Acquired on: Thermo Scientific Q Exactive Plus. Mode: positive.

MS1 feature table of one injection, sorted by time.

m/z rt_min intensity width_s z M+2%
570.3844 13.44 2.6e6 4 1 5
658.4729 13.44 2.0e6 6 1 -
492.3630 13.44 1.2e6 6 2 -
311.1640 13.44 8.9e5 3 - -
427.3137 13.45 2.5e6 3 2 -
599.1155 13.45 2.0e6 2 - -
336.5435 13.45 1.7e6 3 2 -
470.3500 13.45 1.2e6 6 2 -
357.0568 13.45 1.2e6 2 2 -
730.5301 13.45 9.3e5 7 1 -
642.4418 13.45 8.8e5 5 1 -
460.3416 13.45 5.6e5 3 - -
378.5703 13.45 4.8e5 3 - -
792.5668 13.46 1.4e6 3 1 -
405.3007 13.46 1.1e6 3 2 -
448.3371 13.46 7.8e5 6 2 -
565.3921 13.46 5.2e5 6 2 -
322.2587 13.48 3.9e6 3 1 -
748.5406 13.48 3.2e6 3 1 12
450.2038 13.48 3.0e6 3 1 31
235.1693 13.48 2.1e6 3 1 -
433.1773 13.48 1.8e6 3 - -
271.2267 13.48 1.6e6 3 - -
305.2322 13.48 8.1e5 2 - -
204.1383 13.48 7.1e5 3 - -
543.3774 13.48 6.0e5 4 2 -
435.1739 13.48 5.3e5 3 - -
293.2087 13.48 4.9e5 3 - -
480.3076 13.48 4.8e5 3 - -
327.2141 13.49 2.3e6 3 - -
249.1849 13.49 2.0e6 3 - -
428.3732 13.49 1.4e6 4 1 -
287.2216 13.49 6.0e5 3 - -
630.4421 13.49 5.8e5 4 - -
371.2403 13.50 2.9e6 3 - -
586.4159 13.50 1.0e6 3 - -
349.2584 13.50 8.6e5 3 - -
521.3655 13.50 7.4e5 5 2 -
414.2273 13.50 6.8e5 2 - -
642.4053 13.50 6.7e5 4 1 -
284.3311 13.50 5.1e5 13 1 -
716.4785 13.50 4.5e5 6 1 -
498.3632 13.52 3.1e6 3 1 -
522.3549 13.52 2.7e6 3 1 -
542.3891 13.52 2.0e6 4 1 -
291.2529 13.52 1.8e6 3 - -
415.2664 13.52 1.3e6 3 - -
665.4443 13.52 9.0e5 3 1 -
614.4469 13.52 7.2e5 5 - -
459.2928 13.52 7.2e5 4 - -
804.5665 13.52 6.3e5 11 1 -
499.3523 13.52 5.8e5 5 2 -
335.2791 13.53 2.8e6 4 - -
621.4177 13.53 1.3e6 3 1 -
599.4361 13.53 1.2e6 4 - -
522.3736 13.53 5.7e5 3 - -
570.4209 13.54 1.1e6 3 - -
477.3399 13.54 6.5e5 5 2 -
555.4099 13.56 2.9e6 3 - -
577.3916 13.56 2.8e6 3 1 -
500.3599 13.56 1.2e6 4 2 -
653.4633 13.56 7.9e5 5 2 -
455.3268 13.56 4.7e5 5 - -
614.4101 13.57 3.0e6 5 1 -
478.3477 13.57 2.9e6 3 2 -
526.3944 13.57 1.8e6 3 - -
631.4506 13.57 9.5e5 5 2 -
299.2580 13.57 7.9e5 3 - -
685.4726 13.57 6.4e5 5 - -
656.4578 13.57 4.9e5 5 - -
263.2369 13.58 1.3e6 3 - -
609.4370 13.58 8.3e5 7 2 -
387.2842 13.58 7.1e5 8 2 -
353.1771 13.58 7.0e5 2 - -
773.5614 13.58 6.6e5 5 1 -
142.0263 13.58 6.1e5 30 - -
686.4307 13.58 5.8e5 4 - -
97.4245 13.58 4.6e5 6 - -
456.3344 13.60 3.7e6 3 2 -
482.3682 13.60 1.8e6 4 1 -
195.1226 13.60 1.8e6 5 - -
468.3887 13.60 1.6e6 3 - -
89.0600 13.60 1.5e6 3 - -
269.2085 13.60 1.3e6 3 - -
89.0584 13.60 1.3e6 4 - -
85.1016 13.60 1.2e6 3 - -
247.2267 13.60 1.2e6 3 - -
85.1001 13.60 1.2e6 3 - -
795.5428 13.60 1.1e6 4 1 -
239.1489 13.60 1.0e6 5 - -
425.3399 13.60 7.5e5 3 1 -
133.0860 13.60 7.2e5 3 - -
707.4543 13.60 7.1e5 5 - -
447.8216 13.60 6.6e5 4 - -
107.0701 13.60 6.3e5 2 - -
395.7981 13.60 4.7e5 5 - -
417.2611 13.60 4.6e5 3 - -
424.3627 13.61 1.6e6 3 1 -
587.4237 13.61 1.2e6 6 2 -
380.3362 13.61 9.7e5 3 - -
510.3703 13.61 7.9e5 30 - -
438.3422 13.62 2.1e6 5 - -
251.2369 13.62 1.7e6 2 - -
322.2739 13.62 1.6e6 3 - -
501.3543 13.62 1.5e6 6 1 -
359.2946 13.62 1.5e6 3 - -
272.2584 13.62 1.4e6 3 - -
850.6087 13.62 1.4e6 4 1 -
425.8083 13.62 1.2e6 3 2 -
436.7994 13.62 8.0e5 2 - -
382.2037 13.62 7.8e5 3 - -
443.3517 13.62 6.7e5 5 1 -
479.3725 13.62 6.0e5 5 - -
443.2979 13.62 4.6e5 4 - -
532.3838 13.63 7.6e5 3 - -
806.5826 13.65 4.2e6 3 1 12
412.3085 13.65 3.2e6 3 2 -
488.3578 13.65 1.7e6 3 - -
403.7951 13.65 1.1e6 3 2 -
414.7862 13.65 8.8e5 3 - -
395.2818 13.65 4.9e5 3 - -
405.2610 13.66 2.8e6 3 1 -
227.1278 13.66 1.7e6 3 - -
383.2790 13.66 1.5e6 3 - -
565.4104 13.66 9.2e5 7 2 -
219.1744 13.66 8.9e5 2 - -
381.7823 13.66 7.4e5 2 - -
121.0647 13.66 6.8e5 3 - -
373.2692 13.66 6.5e5 2 - -
449.2870 13.66 6.2e5 3 - -
767.5117 13.66 5.6e5 3 - -
384.3107 13.66 5.4e5 2 - -
99.0136 13.66 5.1e5 8 - -
628.4260 13.67 1.9e6 5 1 -
543.3971 13.67 1.2e6 6 2 -
835.1834 13.67 6.0e5 3 - -
830.2278 13.67 5.4e5 3 - -
723.4855 13.69 9.7e5 3 1 -
644.4571 13.69 5.2e5 5 - -
616.4262 13.69 4.5e5 4 2 -
270.2427 13.70 7.0e5 3 - -
497.3232 13.70 6.6e5 5 1 -
521.3838 13.71 1.2e6 7 2 -
600.4311 13.71 8.3e5 4 1 -
700.4829 13.71 6.2e5 6 1 -
594.4130 13.71 5.0e5 6 2 -
679.4593 13.73 1.5e6 4 1 -
716.5141 13.73 1.4e6 8 - -
556.4050 13.73 1.4e6 6 - -
499.3716 13.73 1.3e6 7 2 -
657.4774 13.73 1.2e6 3 1 -
572.4001 13.73 5.8e5 6 2 -
788.5712 13.74 7.0e5 8 1 -
635.4330 13.75 3.1e6 4 1 -
613.4513 13.75 2.6e6 4 1 -
477.3576 13.75 1.5e6 7 2 -
500.3598 13.75 1.1e6 3 2 -
550.3862 13.75 8.1e5 5 2 -
285.2422 13.77 2.5e6 2 - -
540.5341 13.77 1.7e6 46 1 -
307.2241 13.77 7.0e5 2 - -
267.2316 13.77 4.6e5 5 - -
279.1588 13.78 3.8e6 3 1 -
149.0232 13.78 2.4e6 3 - -
478.3472 13.78 1.9e6 3 2 -
269.2473 13.78 1.1e6 3 - -
301.1408 13.78 8.1e5 3 - -
528.3732 13.78 7.9e5 5 2 -
717.5180 13.78 5.6e5 8 - -
607.3801 13.78 4.6e5 4 - -
726.5095 13.78 4.6e5 5 2 -
144.9820 13.79 3.1e6 69 - -
506.3603 13.79 1.1e6 5 2 -
110.5216 13.79 6.6e5 12 - -
746.5238 13.79 6.0e5 3 1 42
862.6078 13.79 5.8e5 11 - -
704.4959 13.79 5.5e5 6 2 -
338.3414 13.79 4.7e5 69 - -
479.3725 13.79 4.6e5 3 - -
672.4516 13.81 2.4e6 5 1 -
393.3204 13.81 2.4e6 3 - -
672.4877 13.81 2.0e6 4 - -
791.1567 13.81 1.7e6 3 - -
228.2320 13.81 1.5e6 3 - -
463.3422 13.81 1.0e6 5 - -
297.2421 13.81 9.2e5 6 - -
570.4565 13.81 8.7e5 3 - -
455.3443 13.81 8.7e5 7 2 -
425.8076 13.81 8.6e5 3 - -
563.3549 13.81 7.6e5 3 - -
279.2316 13.81 4.6e5 6 - -
806.5820 13.83 3.2e6 3 1 -
336.2739 13.83 2.3e6 3 - -
526.4302 13.83 2.0e6 3 - -
341.2294 13.83 1.9e6 5 - -
412.3077 13.83 1.0e6 3 - -
484.3471 13.83 1.0e6 4 2 -
319.2475 13.83 8.9e5 3 - -
688.4831 13.83 7.7e5 3 - -
403.7949 13.83 7.2e5 3 - -
